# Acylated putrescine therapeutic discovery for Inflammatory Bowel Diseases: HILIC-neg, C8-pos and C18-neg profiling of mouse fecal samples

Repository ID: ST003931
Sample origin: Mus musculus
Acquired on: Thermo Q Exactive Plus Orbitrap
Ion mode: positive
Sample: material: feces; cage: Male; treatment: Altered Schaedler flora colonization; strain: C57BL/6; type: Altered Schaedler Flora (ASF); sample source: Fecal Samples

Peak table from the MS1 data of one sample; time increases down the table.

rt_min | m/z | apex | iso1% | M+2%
0.49 | 449.154 | 9.1e5 | - | -
0.52 | 238.067 | 3.7e5 | - | -
0.56 | 251.160 | 7.0e5 | 11 | -
0.56 | 297.107 | 3.2e5 | 13 | -
0.56 | 274.140 | 2.6e5 | 13 | -
0.57 | 294.167 | 4.8e5 | 12 | -
0.57 | 252.045 | 7.5e5 | 11 | 8
0.57 | 313.081 | 3.7e5 | - | -
0.57 | 246.181 | 3.0e5 | 12 | -
0.57 | 392.178 | 2.8e5 | 16 | -
0.57 | 298.187 | 2.7e5 | 10 | 10
0.57 | 287.244 | 2.4e5 | 15 | -
0.57 | 321.195 | 2.3e5 | 14 | -
0.57 | 357.250 | 1.3e6 | 19 | 2
0.58 | 346.090 | 9.9e5 | - | -
0.58 | 262.069 | 4.9e5 | - | -
0.58 | 464.188 | 3.8e5 | 19 | -
0.58 | 309.166 | 3.7e5 | 10 | -
0.58 | 303.155 | 2.9e5 | 13 | -
0.58 | 266.160 | 8.2e5 | 12 | -
0.58 | 319.162 | 5.8e5 | - | -
0.58 | 259.069 | 3.9e5 | - | -
0.58 | 242.926 | 3.2e5 | - | -
0.58 | 241.106 | 2.5e5 | - | -
0.59 | 244.141 | 6.5e5 | 9 | -
0.59 | 301.151 | 5.2e5 | 11 | -
0.59 | 226.951 | 3.1e5 | - | -
0.59 | 543.133 | 3.0e5 | 20 | -
0.59 | 222.020 | 1.1e6 | 5 | 6
0.59 | 228.146 | 9.1e5 | - | -
0.59 | 527.159 | 7.9e5 | 20 | 4
0.59 | 236.149 | 7.7e5 | 11 | -
0.59 | 491.247 | 4.9e5 | 22 | 9
0.59 | 258.156 | 3.9e5 | 9 | -
0.60 | 227.079 | 1.2e6 | 8 | 7
0.60 | 522.204 | 8.0e5 | 22 | 5
0.60 | 330.116 | 4.8e5 | 11 | -
0.60 | 246.095 | 3.2e5 | - | -
0.60 | 229.130 | 2.8e5 | - | -
0.60 | 225.132 | 2.6e5 | - | -
0.60 | 365.106 | 2.3e5 | - | -
0.60 | 363.069 | 9.9e5 | 14 | 7
0.60 | 249.107 | 5.9e5 | - | -
0.60 | 266.054 | 3.7e5 | - | -
0.60 | 328.079 | 3.1e5 | - | -
0.60 | 363.139 | 2.4e5 | - | -
0.60 | 273.048 | 2.3e5 | - | -
0.60 | 327.117 | 2.3e5 | - | -
0.60 | 258.131 | 2.3e5 | - | -
0.61 | 347.095 | 6.9e5 | 12 | -
0.61 | 244.079 | 3.6e5 | - | -
0.61 | 260.053 | 3.6e5 | - | -
0.61 | 282.120 | 7.9e5 | - | -
0.61 | 356.218 | 7.7e5 | 16 | -
0.61 | 264.144 | 6.5e5 | 12 | -
0.61 | 341.157 | 6.3e5 | - | -
0.61 | 266.124 | 3.8e5 | 23 | -
0.61 | 305.135 | 3.2e5 | - | -
0.61 | 325.113 | 3.1e5 | - | -
0.61 | 237.135 | 2.5e5 | - | -
0.61 | 224.113 | 2.2e5 | - | -
0.62 | 235.119 | 1.1e6 | - | -
0.62 | 342.140 | 1.0e6 | 12 | -
0.62 | 266.187 | 5.2e5 | - | -
0.62 | 354.155 | 4.7e5 | 19 | -
0.62 | 511.293 | 4.5e5 | 32 | -
0.62 | 313.176 | 3.5e5 | - | -
0.62 | 300.145 | 3.4e5 | - | -
0.62 | 303.120 | 3.3e5 | - | -
0.62 | 292.203 | 3.0e5 | - | -
0.62 | 393.169 | 3.0e5 | 22 | -
0.62 | 311.122 | 3.0e5 | - | -
0.62 | 246.134 | 2.8e5 | - | -
0.62 | 330.155 | 2.8e5 | - | -
0.62 | 271.165 | 2.8e5 | - | -
0.62 | 283.166 | 2.6e5 | - | -
0.62 | 266.096 | 2.3e5 | - | -
0.62 | 539.324 | 9.8e5 | 35 | -
0.62 | 398.229 | 8.7e5 | 20 | -
0.62 | 287.143 | 7.2e5 | 17 | 78
0.62 | 240.123 | 6.4e5 | - | -
0.62 | 248.149 | 6.1e5 | - | -
0.62 | 255.134 | 5.9e5 | - | -
0.62 | 317.150 | 5.3e5 | 29 | -
0.62 | 281.186 | 4.7e5 | 20 | -
0.62 | 226.155 | 4.4e5 | - | -
0.62 | 284.197 | 4.3e5 | - | -
0.62 | 256.177 | 4.1e5 | - | -
0.62 | 299.161 | 3.3e5 | - | -
0.62 | 274.092 | 3.1e5 | - | -
0.62 | 333.145 | 3.1e5 | 21 | 24
0.62 | 291.134 | 3.0e5 | 33 | -
0.62 | 245.161 | 2.8e5 | - | -
0.62 | 223.144 | 2.7e5 | - | -
0.62 | 259.129 | 2.6e5 | - | -
0.62 | 307.122 | 2.5e5 | - | -
0.62 | 371.240 | 2.3e5 | - | -
0.63 | 311.197 | 2.8e5 | - | -
0.63 | 273.145 | 2.5e5 | - | -
0.63 | 494.211 | 4.5e5 | 25 | -
